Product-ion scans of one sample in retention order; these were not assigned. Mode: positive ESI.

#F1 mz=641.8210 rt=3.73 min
#ProductMz|Height
314.1716|100.0
217.1185|38.0
269.1079|20.7
315.1760|17.3
397.1656|13.6
380.1727|11.7
363.1776|9.5
641.8289|9.2
573.3164|7.4
235.1190|7.4
485.2411|6.8
380.6747|5.0
428.6979|4.6
631.2775|4.3
266.1261|4.2
471.2372|4.1
485.7450|3.9
218.1202|3.7
391.1737|3.4
241.1128|3.3
398.1706|3.2
183.1493|2.8

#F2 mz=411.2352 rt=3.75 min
#ProductMz|Height
213.1233|100.0
214.1277|10.6
227.1141|9.3
203.1030|8.9
116.0714|8.0
185.1639|7.5
244.1347|6.8
171.1477|6.4
129.1028|4.3
136.0757|4.3
187.1070|3.5
244.1665|3.4
357.2250|3.2
199.1446|2.7
120.0809|2.5
110.0721|2.3
226.1518|2.2
223.1577|1.9
379.2108|1.9
340.1941|1.8
201.1209|1.8
197.1027|1.7

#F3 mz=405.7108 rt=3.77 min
#ProductMz|Height
136.0760|100.0
244.1298|75.3
147.0775|19.3
181.0975|14.7
147.0450|14.4
129.1033|14.1
245.1302|10.9
227.1026|10.6
119.0501|10.5
240.1353|10.3
239.1512|10.0
137.0794|7.8
391.1990|7.6
292.1282|6.1
130.0511|5.9
387.2044|5.5
369.1926|5.1
120.0807|5.0
222.1250|4.9
257.1625|4.2
304.1677|3.8
258.1614|3.4

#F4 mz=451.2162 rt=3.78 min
#ProductMz|Height
185.0920|100.0
116.0732|70.3
110.0733|61.1
203.1007|54.2
379.6849|51.0
217.1223|41.5
247.1136|41.3
175.1090|38.0
347.6881|36.7
288.1491|32.6
104.0548|28.8
129.1045|24.7
244.1259|23.7
266.1649|23.6
240.1255|23.6
316.1314|22.7
361.6822|21.9
348.1884|19.8
226.1216|18.4
380.1889|18.0
130.0871|17.2
171.0775|16.6

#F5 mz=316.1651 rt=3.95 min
#ProductMz|Height
272.1374|100.0
273.1404|12.8
213.0882|12.3
200.1516|12.2
229.1561|9.8
255.1106|7.8
183.1250|7.7
227.1154|5.6
112.0888|3.9
195.0779|2.9
104.0550|2.5
157.1089|2.3
185.0954|1.9
102.0936|1.9
274.1432|1.7
212.1045|1.7
141.1062|1.6
298.1555|1.6
230.1602|1.4
140.0834|1.4
256.1193|1.3
201.1559|1.2

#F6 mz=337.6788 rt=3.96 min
#ProductMz|Height
244.1293|100.0
233.1280|36.0
143.1173|33.7
147.0753|29.8
227.1023|17.7
261.1238|14.3
245.1325|12.8
130.0486|11.3
136.0743|8.8
171.1120|5.2
234.1311|5.2
268.1660|2.7
144.1203|2.7
262.1290|2.3
228.1059|2.3
148.0789|2.1
115.0857|2.1
226.1551|2.0
246.1351|1.8
129.1012|1.6
226.1195|1.5
198.1230|1.5

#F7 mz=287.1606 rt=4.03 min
#ProductMz|Height
214.1311|100.0
116.0716|35.3
186.1357|34.0
169.1100|30.7
197.1046|19.4
129.1036|16.3
155.0824|14.9
112.0878|13.5
215.1332|11.4
120.0820|10.6
127.0864|8.2
217.1339|8.0
157.1082|7.8
154.0985|4.6
113.0716|3.8
140.0819|3.5
187.1395|3.1
274.1573|2.9
117.0756|2.5
189.1256|2.4
198.1078|2.3
132.1025|2.3

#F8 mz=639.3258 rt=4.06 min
#ProductMz|Height
496.7571|100.0
497.2590|53.3
612.3035|42.4
411.7247|22.9
555.2831|19.8
314.1686|19.8
497.7608|15.3
353.2147|15.0
183.1476|14.6
171.0760|13.1
613.3090|12.8
258.1432|11.7
381.2108|10.7
412.2252|10.2
217.1172|9.6
639.3215|9.0
286.1378|7.7
438.2326|7.6
244.1282|6.2
556.2877|6.0
268.1262|5.7
440.2350|5.7

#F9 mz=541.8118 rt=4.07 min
#ProductMz|Height
244.1284|100.0
147.0744|19.0
227.1019|16.7
245.1305|11.0
129.1004|10.5
217.1169|8.5
116.0697|8.2
110.0702|8.1
216.0974|7.7
530.2925|6.9
216.1328|6.6
171.0760|5.6
215.1392|5.5
169.1318|4.8
197.1266|4.7
226.1541|4.7
136.0738|3.9
512.2795|3.7
240.1305|3.7
155.0813|3.4
303.1281|3.4
183.1472|3.3

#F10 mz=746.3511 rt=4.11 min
#ProductMz|Height
244.1641|100.0
746.3476|55.4
217.1324|38.6
682.3514|35.8
488.2838|29.3
226.1538|13.9
683.3554|13.8
261.0883|12.7
245.1673|10.4
245.1274|9.6
259.0735|7.8
358.1408|7.1
489.2877|6.6
233.0939|6.2
147.1122|6.0
391.2321|5.8
730.3538|5.2
475.2003|5.1
218.1356|4.7
356.1257|4.5
129.1017|4.2
684.3580|3.1

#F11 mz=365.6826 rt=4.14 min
#ProductMz|Height
136.0745|100.0
244.1638|76.7
129.1069|68.8
167.0789|67.0
120.0805|55.0
207.1103|48.8
217.1289|34.9
226.1587|28.8
110.0728|27.2
221.1230|25.4
183.1439|24.4
226.1422|24.3
279.1368|21.4
156.0755|20.9
157.1060|20.4
256.1784|19.7
272.1245|19.6
251.1344|19.2
245.1258|18.4
245.1675|17.9
169.1368|17.4
166.0608|16.8

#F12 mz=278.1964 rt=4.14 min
#ProductMz|Height
229.1521|100.0
129.1014|93.6
228.1700|33.1
256.1629|26.5
120.0803|20.2
230.1562|15.7
210.1580|15.5
183.1495|15.2
254.1477|10.9
231.1101|8.0
130.1042|7.4
136.0752|7.2
211.1477|7.0
181.1321|6.4
238.1523|4.6
169.1358|3.9
132.1009|3.6
186.0900|3.6
188.0687|3.6
110.0715|3.4
257.1730|3.3
130.0604|3.3

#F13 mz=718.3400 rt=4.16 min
#ProductMz|Height
718.3428|100.0
110.0721|20.9
660.8179|15.6
428.2188|15.0
245.0795|12.8
457.1632|11.5
253.1317|11.2
116.0713|10.6
661.3167|10.0
586.2079|8.7
235.1203|5.7
490.2644|5.5
646.8109|5.3
494.3049|4.8
609.3481|4.6
669.8193|4.2
102.0563|4.0
661.8115|3.7
213.0882|3.7
647.3283|3.6
699.2917|3.6
716.3644|3.3

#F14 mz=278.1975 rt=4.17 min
#ProductMz|Height
129.1008|100.0
229.1545|88.7
228.1717|23.0
256.1633|22.9
120.0791|22.8
210.1595|18.7
183.1482|17.8
254.1537|14.2
230.1550|14.0
253.1627|12.7
211.1433|11.8
231.1136|10.6
188.0671|10.2
110.0698|9.9
136.0750|8.0
185.1008|8.0
130.0478|7.6
157.0953|7.6
197.1628|7.0
130.1017|6.9
224.1769|6.8
251.1479|6.3

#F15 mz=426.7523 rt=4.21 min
#ProductMz|Height
217.1310|100.0
155.0813|73.2
244.1619|66.3
337.2184|58.5
284.1226|41.2
183.1483|40.4
365.2065|28.1
252.1324|26.2
120.0796|23.7
186.1223|21.3
245.1265|20.7
338.2190|14.6
240.1646|13.8
218.1348|13.6
397.2007|11.8
136.0753|11.7
129.1030|11.6
127.0851|10.9
147.1140|10.7
226.1459|10.5
195.1129|10.3
369.2049|10.0

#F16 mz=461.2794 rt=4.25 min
#ProductMz|Height
223.1539|100.0
251.1495|73.8
110.0670|59.7
178.1308|28.2
224.1543|13.3
183.1471|10.6
252.1520|10.0
206.1274|9.3
330.1900|6.2
211.1407|6.0
138.0627|4.9
461.2824|4.9
319.2124|3.5
179.1307|3.4
348.2010|3.2
433.2910|3.2
234.1267|3.0
111.0697|2.5
129.0966|2.5
136.0725|2.4
217.1306|1.8
233.1380|1.7

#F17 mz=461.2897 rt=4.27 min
#ProductMz|Height
223.1509|100.0
110.0695|75.7
251.1453|49.0
178.1315|36.5
224.1542|12.7
183.1452|10.5
206.1260|9.0
252.1499|8.4
138.0638|6.6
330.1886|6.6
211.1422|6.4
111.0730|5.4
179.1328|5.2
120.0792|3.6
129.1017|3.4
234.1180|3.3
136.0725|2.7
433.2782|2.1
229.1503|1.9
331.1832|1.9
217.1282|1.8
302.1905|1.8

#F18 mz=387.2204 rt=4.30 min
#ProductMz|Height
214.1281|100.0
183.1476|43.9
120.0787|43.7
197.1004|39.0
311.1817|36.0
136.0747|35.8
215.1327|28.4
169.1051|26.7
142.0964|26.2
217.1316|23.5
155.0804|19.1
129.1012|18.4
173.0896|17.4
143.1173|15.4
116.0678|15.0
157.1043|14.7
312.1797|14.2
211.1405|13.3
110.0717|13.2
229.1532|13.0
185.1636|10.8
310.2007|10.8

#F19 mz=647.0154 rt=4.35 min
#ProductMz|Height
230.1101|100.0
428.2063|66.7
331.1550|31.3
230.1657|25.8
323.1680|21.2
226.1164|20.6
266.1215|17.9
644.2913|17.5
230.0665|16.9
429.2121|16.9
428.3242|14.5
120.0792|13.9
284.1377|13.5
616.8253|13.4
363.1704|12.8
645.3054|12.4
468.2383|12.0
195.1118|11.8
229.1522|11.7
256.1393|11.0
428.1216|10.7
628.2834|10.7

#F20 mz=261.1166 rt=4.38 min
#ProductMz|Height
136.0784|100.0
107.0517|81.1
154.0744|38.5
155.0845|32.4
137.0791|11.1
188.1084|10.6
113.0706|9.7
98.0598|9.1
119.0518|8.4
233.1345|8.1
108.0540|7.9
147.0458|7.3
170.0740|7.2
170.0603|6.6
130.0693|5.5
115.0492|4.8
120.0807|4.5
132.0828|4.0
156.0928|3.7
122.0651|3.5
146.0605|3.2
189.1102|3.2

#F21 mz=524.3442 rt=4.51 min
#ProductMz|Height
169.1353|100.0
197.1300|87.0
185.1667|29.7
213.1617|29.3
312.1924|20.2
310.2139|17.0
116.0715|15.2
215.1414|11.2
170.1387|9.4
198.1350|7.4
211.1470|7.1
183.1492|3.6
214.1669|3.5
311.2168|3.4
186.1695|3.1
409.2781|2.9
229.1563|2.8
313.1986|2.6
381.2888|2.3
120.0801|2.0
425.2794|1.9
296.2001|1.6

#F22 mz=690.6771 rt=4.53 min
#ProductMz|Height
428.2174|100.0
426.7555|55.2
608.3830|37.5
235.1458|37.0
427.2550|32.4
331.1644|29.9
429.2185|27.3
263.1398|27.1
245.1317|22.8
323.1744|21.4
217.1303|19.4
226.1202|19.2
120.0805|19.1
341.1848|18.3
682.3523|16.7
136.0747|16.4
673.3435|15.9
212.1404|14.6
269.1071|14.5
682.8527|14.2
609.3719|14.1
229.1598|13.3

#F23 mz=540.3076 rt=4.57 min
#ProductMz|Height
215.1385|100.0
200.1388|73.8
308.1963|13.7
228.1340|13.3
537.3030|12.7
216.1414|12.0
409.2425|10.8
155.1172|9.1
183.1120|8.7
201.1418|7.4
272.1599|7.2
391.2328|7.0
316.1867|6.8
211.1434|5.4
141.1017|5.4
195.1118|4.3
426.2680|4.0
538.3043|4.0
230.1133|4.0
183.1476|4.0
312.1907|3.9
519.2913|3.6

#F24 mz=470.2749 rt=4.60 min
#ProductMz|Height
229.1528|100.0
245.1264|31.9
410.2487|15.4
155.0812|14.8
230.1566|14.6
228.0999|14.1
172.1113|10.1
342.1996|9.9
467.2675|8.5
183.1485|7.9
127.0863|7.9
393.2236|4.7
439.2769|4.6
188.0707|4.6
254.1502|4.5
182.0954|4.4
217.1313|4.1
226.1540|4.1
382.2523|3.5
390.7248|3.5
356.1948|3.2
313.6898|3.2

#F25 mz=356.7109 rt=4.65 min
#ProductMz|Height
240.1493|100.0
229.1584|73.4
223.1216|36.2
183.1273|24.9
153.1033|22.7
181.1005|21.2
141.1040|19.5
337.2033|18.0
217.1369|17.0
197.1064|12.8
180.0784|12.7
212.1523|12.5
199.1835|10.4
198.1250|9.8
300.1724|9.5
241.1519|9.5
320.1721|9.5
230.1592|9.0
152.0827|8.6
120.0833|8.2
195.1253|7.2
292.1846|6.9

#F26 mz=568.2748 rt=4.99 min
#ProductMz|Height
186.1247|100.0
230.1142|87.0
284.1263|54.3
397.2108|37.5
214.1191|25.4
468.2480|22.2
226.1218|17.3
369.2155|16.7
496.2770|15.9
141.1021|13.3
169.0978|13.0
344.1829|12.5
181.1338|11.7
231.1144|11.5
339.2055|11.3
229.1556|11.1
213.0871|10.6
200.1406|10.6
187.1277|10.5
473.2779|10.4
266.1532|10.0
197.1278|9.8

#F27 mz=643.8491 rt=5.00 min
#ProductMz|Height
244.1308|100.0
344.1837|43.2
583.3256|39.1
227.1032|31.8
166.0540|29.5
245.1288|20.3
455.2653|18.7
325.1881|17.6
229.1557|17.5
584.3276|14.2
505.2359|13.5
279.1411|13.1
342.1790|13.0
199.1083|12.6
211.1453|12.3
226.1185|11.0
147.0779|10.9
438.2722|10.7
183.1497|9.4
634.3995|9.4
343.1920|9.1
197.1304|8.7

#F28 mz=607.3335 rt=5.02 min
#ProductMz|Height
230.1130|100.0
337.2232|22.0
365.2175|15.6
213.1594|13.3
213.0869|13.0
185.1648|11.5
231.1159|11.4
183.1495|9.6
136.0765|9.0
217.1339|8.0
155.0818|6.5
245.1292|6.5
252.1355|6.4
594.3242|5.6
338.2260|4.7
399.2026|4.7
133.0614|4.4
366.2210|3.4
261.1234|3.4
376.2211|3.4
581.3427|3.1
211.1434|2.6

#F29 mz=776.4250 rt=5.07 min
#ProductMz|Height
245.1121|100.0
725.4151|31.1
583.3206|27.3
707.4034|13.5
726.4191|12.7
230.1123|12.3
246.1151|10.7
626.3463|10.4
584.3234|9.7
331.1586|8.8
708.4047|7.3
296.1954|7.2
395.2627|6.5
455.2640|5.9
355.1603|4.6
627.3500|4.2
496.3108|4.1
608.3370|3.9
727.4183|3.5
527.2784|3.4
397.2430|3.3
430.2284|3.1

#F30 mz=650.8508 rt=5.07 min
#ProductMz|Height
230.1139|100.0
201.1239|26.8
300.1918|20.6
337.2230|19.9
365.2191|17.7
231.1161|12.1
594.3235|11.9
173.1289|11.4
213.0870|10.1
609.3399|9.1
183.1498|7.2
244.1297|6.4
252.1348|4.7
245.1284|4.7
229.1554|4.5
463.2544|4.5
211.1449|4.4
399.2029|4.3
366.2237|4.3
595.3257|4.1
217.1337|3.8
338.2274|3.7

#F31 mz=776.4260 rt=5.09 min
#ProductMz|Height
245.1129|100.0
725.4174|28.1
583.3229|26.8
707.4062|13.0
230.1132|13.0
331.1602|11.5
726.4230|10.7
246.1164|10.3
584.3242|9.3
626.3509|8.9
296.1970|7.1
395.2654|6.5
708.4081|6.0
279.0916|5.8
455.2641|5.8
355.1599|5.3
351.2034|4.8
608.3400|4.7
496.3103|4.3
373.1721|4.2
627.3533|4.0
342.1794|4.0

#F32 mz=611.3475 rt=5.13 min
#ProductMz|Height
245.1127|100.0
296.1964|18.0
583.3216|17.2
197.1280|14.2
246.1161|11.2
342.1808|10.3
455.2637|10.1
395.2645|9.5
169.1332|7.1
492.3160|6.1
584.3250|5.8
355.1602|4.8
427.2704|4.4
472.2892|4.1
209.0921|3.8
229.1544|3.8
555.3278|3.6
297.1998|3.2
295.1877|3.2
148.0610|3.1
120.0809|3.0
456.2651|2.9

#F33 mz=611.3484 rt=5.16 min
#ProductMz|Height
245.1130|100.0
199.1436|40.6
583.3228|36.7
344.1799|32.6
296.1961|22.2
227.1026|18.8
455.2653|18.7
171.1491|17.3
342.1805|16.7
197.1288|16.4
584.3256|14.0
395.2657|12.5
246.1164|12.1
229.1538|11.0
472.2884|10.2
199.1075|9.6
169.1341|9.3
427.2681|8.4
298.2104|7.7
229.1172|7.2
486.2701|6.5
555.3293|6.2

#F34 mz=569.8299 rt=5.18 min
#ProductMz|Height
245.1136|100.0
455.2672|44.5
227.1038|44.0
358.1986|42.2
229.1536|34.3
213.1599|31.0
230.1155|30.6
171.1484|29.8
342.1804|29.4
199.1068|27.4
185.1643|22.6
472.2906|22.4
244.1314|22.1
199.1432|18.2
217.1331|17.1
183.1486|16.6
120.0798|16.2
456.2677|15.9
427.2723|15.4
246.1178|14.7
211.1445|14.6
340.1870|14.6

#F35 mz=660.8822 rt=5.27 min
#ProductMz|Height
344.1797|100.0
227.1019|41.6
296.1955|31.0
583.3201|30.9
197.1271|20.9
199.1068|19.3
345.1827|18.2
395.2640|16.1
455.2624|13.7
229.1175|12.5
342.1796|10.3
584.3234|10.0
169.1332|9.5
247.1278|8.5
492.3157|7.8
454.2264|5.8
326.1707|5.6
245.1187|5.4
472.2886|5.3
555.3271|5.1
228.1042|4.4
297.1982|4.4

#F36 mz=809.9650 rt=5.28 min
#ProductMz|Height
360.1915|100.0
361.1944|21.7
263.1385|16.3
459.2596|4.5
638.3518|3.5
362.1965|3.5
200.1397|2.8
264.1414|2.4
228.1324|2.2
245.1141|1.8
308.1958|1.6
197.1272|1.5
195.1133|1.5
639.3489|1.5
409.2456|1.4
215.1372|1.2
764.4241|1.2
229.1545|1.1
230.1135|1.1
460.2640|1.0

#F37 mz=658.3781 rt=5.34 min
#ProductMz|Height
245.1132|100.0
583.3212|36.7
342.1816|19.7
455.2629|17.6
246.1165|12.7
584.3247|11.9
655.3837|10.7
211.1444|8.2
472.2904|8.1
332.1443|7.1
183.1492|6.8
656.3900|6.4
486.2690|6.2
555.3257|5.6
427.2684|5.6
638.3465|5.6
456.2645|5.3
195.1118|5.3
217.1349|5.2
197.1289|5.1
344.1789|5.0
296.1970|4.9

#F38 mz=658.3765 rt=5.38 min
#ProductMz|Height
245.1135|100.0
583.3206|34.7
332.1440|24.2
342.1807|22.1
455.2632|17.7
246.1151|14.1
584.3238|10.8
472.2902|9.8
655.3843|9.3
211.1437|8.1
427.2688|7.4
197.1289|7.1
344.1820|6.4
183.1494|6.3
217.1332|6.3
229.1530|5.6
555.3298|5.6
185.0925|5.5
638.3461|5.4
358.2102|5.4
195.1112|5.3
296.1963|5.2

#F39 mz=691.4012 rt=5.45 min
#ProductMz|Height
344.1802|100.0
583.3222|88.6
215.1385|62.3
227.1026|46.4
272.1595|37.7
478.2640|35.8
342.1793|31.4
455.2630|31.2
584.3257|26.0
421.2435|22.5
393.2490|21.4
199.1073|20.9
345.1842|18.2
472.2913|16.8
211.1436|15.9
638.3481|14.3
229.1158|13.3
385.2438|12.8
486.2701|12.4
650.3836|11.5
169.1327|11.2
183.1506|11.1

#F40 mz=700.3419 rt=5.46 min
#ProductMz|Height
229.1540|100.0
212.1034|20.7
440.2500|20.6
534.2157|15.7
314.1345|15.6
243.0966|14.3
230.1574|9.2
441.2503|7.7
211.1451|7.5
344.1805|6.8
183.1497|6.6
498.2135|6.2
627.2767|5.3
647.3035|5.2
343.1992|4.5
309.1470|4.1
245.1145|4.0
227.1021|3.9
480.2060|3.8
535.2192|3.6
411.1895|3.5
516.2114|3.5

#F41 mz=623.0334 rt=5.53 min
#ProductMz|Height
623.0311|100.0
540.0056|99.3
477.9896|37.3
558.0164|31.2
475.9930|23.9
393.9709|22.0
455.9860|17.0
415.9728|15.9
413.9765|14.2
541.0092|13.4
331.9527|9.3
351.9591|6.8
353.9550|6.1
289.9439|5.9
478.9901|5.8
230.1124|5.3
329.9593|5.1
457.9825|5.0
183.1492|4.8
395.9660|4.5
333.9508|4.2
229.1532|4.1

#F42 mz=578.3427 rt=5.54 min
#ProductMz|Height
200.1400|100.0
473.2748|62.4
229.1533|26.2
326.2062|23.2
183.1128|22.7
228.1342|20.2
245.1260|18.8
211.1451|18.6
474.2768|16.0
217.1340|15.9
155.1170|15.4
197.1279|14.8
183.1479|14.6
279.1677|13.6
308.1961|13.3
576.2953|13.0
342.1808|12.3
391.2320|11.2
201.1408|11.1
376.2279|11.0
120.0807|10.6
409.2466|10.6

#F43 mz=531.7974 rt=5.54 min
#ProductMz|Height
215.1390|100.0
229.1540|25.2
183.1132|18.3
272.1605|14.6
409.2442|12.7
169.1339|11.2
216.1425|10.8
183.1493|8.8
356.1606|8.7
197.1297|8.5
391.2318|7.1
308.1985|7.0
275.1729|7.0
211.1437|6.8
426.2692|5.9
155.0828|5.7
130.0640|4.9
284.1235|4.8
195.1117|4.7
187.1087|4.7
230.1140|4.5
312.1931|4.4

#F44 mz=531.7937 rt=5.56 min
#ProductMz|Height
215.1383|100.0
229.1537|31.7
183.1121|17.2
308.1952|11.9
409.2435|10.2
216.1414|9.5
272.1623|9.0
211.1444|8.6
275.1733|6.9
155.0835|6.8
183.1496|6.7
169.1314|6.2
197.1265|5.9
312.1899|5.8
391.2371|5.5
426.2672|5.0
195.1164|4.3
509.3036|4.0
316.1872|3.9
230.1539|3.8
211.1106|3.7
294.1824|3.6

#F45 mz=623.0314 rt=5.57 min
#ProductMz|Height
623.0325|100.0
540.0074|95.7
477.9898|39.7
558.0179|33.9
475.9945|21.8
393.9742|19.0
455.9898|18.7
413.9763|13.7
415.9746|13.0
331.9557|11.5
541.0101|9.9
351.9632|8.8
289.9451|6.0
457.9839|5.6
353.9592|5.3
373.9693|5.1
290.9324|4.7
395.9694|4.2
183.1508|3.9
287.9489|3.9
333.9519|3.9
352.9499|3.8

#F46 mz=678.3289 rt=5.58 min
#ProductMz|Height
229.1549|100.0
534.2205|25.0
440.2499|23.3
199.0727|21.0
212.1030|19.8
230.1587|14.7
647.3063|12.8
270.1090|10.5
167.0815|9.9
244.1297|8.9
535.2252|7.3
441.2536|5.9
436.1829|5.4
516.2123|5.2
583.2563|5.2
185.0901|5.2
242.1136|5.1
183.1490|5.0
314.1515|4.9
230.1116|4.5
309.1472|4.4
648.3109|3.9

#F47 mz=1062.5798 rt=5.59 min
#ProductMz|Height
638.3512|100.0
852.4876|83.9
853.4867|41.1
639.3536|34.4
215.1395|32.2
537.3040|31.9
245.1153|31.4
409.2444|30.1
519.2957|22.5
229.1555|21.5
848.4521|21.1
308.2007|18.7
849.4556|17.6
854.5014|16.3
316.1848|15.6
230.1164|12.3
620.3387|12.3
344.1823|11.8
444.2516|10.7
440.2502|10.4
583.3177|10.0
538.3109|10.0

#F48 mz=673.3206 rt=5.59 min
#ProductMz|Height
244.1289|100.0
267.1331|23.2
147.0768|14.9
245.1320|12.4
227.1029|6.1
473.2722|5.0
229.1542|4.7
670.4077|4.6
268.1370|4.2
226.1198|3.4
130.0493|2.5
233.1277|2.4
391.1953|2.3
136.0731|2.1
197.1270|2.0
430.1913|1.9
183.1493|1.8
246.1350|1.8
120.0799|1.7
341.1837|1.7
671.4125|1.6
230.1114|1.6

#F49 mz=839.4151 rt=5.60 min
#ProductMz|Height
284.1230|100.0
643.3279|72.9
397.2061|71.1
245.1111|33.5
496.2733|32.3
369.2128|28.4
644.3306|22.9
398.2080|18.0
285.1258|16.9
480.2018|12.7
256.1275|12.2
583.3207|10.4
344.1799|9.8
155.0815|9.6
468.2776|9.3
497.2754|7.9
247.1283|7.9
229.1530|7.4
212.1022|6.3
215.1392|6.2
370.2176|6.0
227.1016|5.5

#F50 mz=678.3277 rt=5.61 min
#ProductMz|Height
229.1541|100.0
534.2198|24.8
244.1279|24.4
440.2472|22.3
212.1025|21.4
199.0707|19.6
230.1587|13.4
270.1081|12.9
245.1295|10.8
647.3040|10.0
183.1469|9.8
535.2245|8.5
167.0810|8.1
441.2545|7.8
314.1508|7.7
230.1152|7.4
309.1427|7.0
516.2095|6.5
185.0932|6.3
341.1842|6.1
211.1421|6.1
242.1135|6.0

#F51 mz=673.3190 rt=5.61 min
#ProductMz|Height
244.1295|100.0
267.1335|26.4
147.0770|17.0
245.1319|13.5
227.1032|9.1
229.1560|5.6
268.1369|5.2
473.2754|4.6
226.1178|4.4
670.4081|3.5
183.1503|3.4
197.1296|3.3
130.0501|3.1
198.1240|2.2
120.0818|2.2
155.0829|1.9
341.1811|1.9
230.1105|1.8
211.1452|1.8
430.2019|1.8
342.1809|1.7
263.1363|1.7

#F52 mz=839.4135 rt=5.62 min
#ProductMz|Height
284.1239|100.0
397.2072|67.7
643.3295|60.2
496.2769|31.4
245.1140|28.3
369.2145|25.9
229.1553|19.7
644.3364|16.4
398.2074|15.6
344.1824|15.0
583.3233|14.5
285.1284|12.5
480.2069|12.2
155.0812|11.8
247.1283|11.2
256.1287|9.3
244.1273|8.5
455.2641|7.7
227.1013|7.4
342.1809|6.6
593.2966|6.5
199.1069|6.5

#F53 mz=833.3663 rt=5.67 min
#ProductMz|Height
260.1222|100.0
411.1848|46.0
340.1488|33.4
383.1902|18.3
185.0914|12.5
261.1248|12.4
136.0742|11.6
412.1877|9.6
574.2479|7.8
225.1215|7.4
423.1852|7.2
229.1532|5.4
326.2053|5.4
341.1524|5.1
384.1949|4.9
197.1279|4.8
546.2523|4.6
242.1090|2.8
157.0963|2.5
226.1199|2.4
163.0705|2.4
215.1379|2.3

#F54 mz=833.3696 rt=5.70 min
#ProductMz|Height
260.1250|100.0
411.1902|42.8
340.1508|31.0
383.1924|15.9
136.0766|14.1
326.2058|13.5
229.1548|12.6
261.1278|11.8
412.1903|10.4
185.0926|9.8
225.1209|8.5
245.1167|8.3
244.1310|7.8
197.1280|7.1
574.2528|7.0
360.1920|6.8
341.1524|6.3
242.1098|5.5
423.1928|5.2
546.2637|4.4
163.0685|4.4
183.1477|4.3

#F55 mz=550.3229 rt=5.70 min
#ProductMz|Height
229.1533|100.0
245.1161|21.5
183.1491|17.6
181.0970|15.6
342.1792|15.1
230.1547|13.3
217.1324|13.2
144.1000|12.2
209.0892|10.8
226.1171|10.5
211.1444|7.1
120.0803|7.1
246.1148|5.4
427.2651|5.1
455.2629|4.9
227.1119|4.9
195.1134|4.8
343.1819|4.7
342.2389|4.6
472.2924|4.5
169.1330|4.3
231.1136|4.2

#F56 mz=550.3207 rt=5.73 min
#ProductMz|Height
229.1544|100.0
245.1183|25.6
183.1476|24.4
144.1034|14.9
226.1176|14.3
230.1120|14.3
342.1813|13.9
217.1332|13.6
120.0820|10.5
230.1539|9.9
209.0922|9.7
197.1317|9.2
322.1765|8.8
155.0799|8.3
181.0985|8.2
455.2634|8.1
215.1400|7.2
199.1079|5.9
195.1130|5.7
405.1719|5.6
427.2665|5.6
235.1400|5.2

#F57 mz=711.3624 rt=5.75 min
#ProductMz|Height
428.2144|100.0
331.1615|23.1
323.1722|19.6
429.2178|18.3
673.3399|16.3
698.3906|15.6
599.3203|12.3
226.1200|10.3
212.1411|8.5
526.2722|7.9
278.1504|7.8
296.1621|7.4
617.3310|7.3
195.1126|6.9
575.2847|6.8
391.2354|6.8
419.2299|6.4
229.1551|6.4
699.3961|5.8
674.3421|5.7
411.1918|5.1
395.2273|4.9

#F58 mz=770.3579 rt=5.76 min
#ProductMz|Height
230.1129|100.0
442.1806|29.9
329.0976|29.4
340.1497|19.3
203.1022|19.1
411.1859|15.3
229.1543|12.5
414.1822|8.5
443.1837|7.6
197.1263|7.6
213.0887|7.3
329.1819|6.6
231.1180|6.3
383.1912|5.2
225.1255|5.1
212.1066|4.4
541.2620|4.1
331.1574|4.1
183.1479|3.9
330.1019|3.6
136.0766|3.5
344.1830|3.4

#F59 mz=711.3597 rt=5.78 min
#ProductMz|Height
428.2150|100.0
331.1622|26.7
429.2173|25.0
323.1727|23.1
673.3401|19.7
698.3886|18.2
599.3198|15.8
229.1558|13.3
212.1405|10.3
526.2698|10.3
226.1208|9.6
391.2344|8.7
296.1628|8.6
278.1524|8.4
699.3918|8.2
674.3419|7.9
617.3318|7.9
575.2837|7.5
419.2311|6.9
314.1388|6.5
195.1134|6.3
234.1080|6.0

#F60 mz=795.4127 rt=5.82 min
#ProductMz|Height
230.1108|100.0
354.1623|39.5
467.2448|38.3
439.2493|26.5
459.1791|12.8
468.2464|9.5
197.1265|9.2
566.3123|9.1
225.1215|8.8
355.1672|8.5
213.0839|7.9
231.1142|7.8
440.2529|6.9
329.1813|6.2
711.2896|6.0
326.1677|4.4
203.1019|4.1
102.0535|4.0
538.3183|3.9
244.1284|3.8
215.1366|3.6
229.1520|3.4

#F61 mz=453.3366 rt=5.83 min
#ProductMz|Height
227.1830|100.0
182.1556|18.6
199.1816|13.5
228.1861|13.2
154.1611|9.6
114.0919|3.4
183.1514|2.3
200.1955|1.8
237.1304|1.5
181.1291|1.3
229.1641|1.3

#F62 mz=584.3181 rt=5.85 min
#ProductMz|Height
229.1492|100.0
120.0786|23.8
181.0935|14.3
183.1458|12.7
230.1510|12.3
360.1868|11.2
376.2164|10.1
217.1274|8.3
263.1335|7.2
209.0920|6.8
245.1218|6.8
184.1492|3.5
121.0794|2.9
243.1253|2.7
197.1265|2.6
264.1406|2.3
215.1372|2.3
197.1569|2.3
244.1300|2.3
225.1506|2.3
211.1406|2.2
182.0947|2.2

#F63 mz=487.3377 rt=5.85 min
#ProductMz|Height
261.1603|100.0
227.1757|49.0
120.0826|34.8
233.1637|25.6
262.1630|15.5
188.1415|14.7
216.1392|10.2
182.1536|9.8
228.1816|7.0
199.1794|5.3
116.0713|3.6
234.1680|3.5
114.0958|3.0
217.1402|2.8
154.1609|2.6
263.1654|2.5
189.1484|2.4
121.0795|2.3
148.0774|1.9
233.2207|1.9
170.1076|1.8
231.1128|1.8

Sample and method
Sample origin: Staphylococcus aureus
MS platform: maXis
Medium: BHI with XAD16
Method: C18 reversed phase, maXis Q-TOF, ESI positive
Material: culture XAD16 extract
Strain: JE2
Treatment: monoculture
Extract: methanol-water (4:1)
Setting: anaerobic
Title: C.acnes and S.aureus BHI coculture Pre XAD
